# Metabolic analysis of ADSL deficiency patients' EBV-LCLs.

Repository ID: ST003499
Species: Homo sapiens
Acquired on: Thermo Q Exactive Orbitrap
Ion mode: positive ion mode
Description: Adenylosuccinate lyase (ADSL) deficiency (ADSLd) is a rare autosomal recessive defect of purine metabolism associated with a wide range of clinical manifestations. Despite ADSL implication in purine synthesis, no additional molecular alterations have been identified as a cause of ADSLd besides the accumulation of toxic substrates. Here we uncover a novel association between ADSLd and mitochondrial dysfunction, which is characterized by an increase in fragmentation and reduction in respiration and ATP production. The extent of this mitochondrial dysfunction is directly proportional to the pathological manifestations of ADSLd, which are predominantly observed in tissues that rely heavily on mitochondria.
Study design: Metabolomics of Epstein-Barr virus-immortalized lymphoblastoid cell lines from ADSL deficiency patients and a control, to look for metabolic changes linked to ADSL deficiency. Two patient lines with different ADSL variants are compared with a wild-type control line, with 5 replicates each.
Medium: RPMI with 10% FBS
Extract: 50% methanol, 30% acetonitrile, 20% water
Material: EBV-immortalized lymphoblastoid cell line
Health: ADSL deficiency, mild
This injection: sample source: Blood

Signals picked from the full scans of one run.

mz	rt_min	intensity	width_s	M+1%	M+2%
210.113	3.87	8.4e4	48	-	-
409.020	3.87	7.9e4	25	-	-
90.055	3.87	7.5e4	24	-	-
212.109	3.87	7.3e4	21	-	-
235.080	3.89	4.6e5	91	-	-
476.063	3.89	1.3e5	25	-	-
264.159	3.89	9.5e4	43	-	-
269.111	3.89	8.5e4	31	-	-
84.044	3.91	2.4e5	31	-	-
168.066	3.91	1.1e5	10	-	-
536.126	3.91	1.0e5	20	-	-
627.087	3.91	1.0e5	14	-	-
198.088	3.91	9.8e4	29	-	-
325.038	3.93	5.5e5	26	-	-
174.014	3.93	4.3e5	31	-	-
303.056	3.93	3.3e5	25	-	-
385.101	3.93	3.3e5	29	-	-
202.071	3.93	1.8e5	29	-	-
259.092	3.93	1.1e5	13	-	-
117.091	3.93	8.7e4	23	-	-
133.076	3.93	7.9e4	15	-	-
171.120	3.93	7.8e4	25	-	-
520.333	3.93	7.8e4	40	-	-
131.082	3.93	7.6e4	16	-	-
261.121	3.95	7.2e5	45	-	-
215.040	3.95	1.8e5	29	-	-
212.105	3.95	1.7e5	60	-	-
611.184	3.95	8.4e4	26	-	-
175.002	3.95	7.4e4	10	-	-
322.161	3.95	7.4e4	20	-	-
217.118	3.97	2.9e5	48	-	-
195.996	3.97	2.7e5	40	-	-
200.054	3.97	1.8e5	13	-	-
298.083	3.97	1.5e5	19	-	-
240.109	3.97	1.3e5	25	-	-
187.108	4.00	6.3e5	39	10	-
275.104	4.00	2.4e5	83	-	-
212.127	4.00	1.3e5	50	-	-
347.020	4.02	8.6e4	21	-	-
326.042	4.02	7.7e4	15	-	-
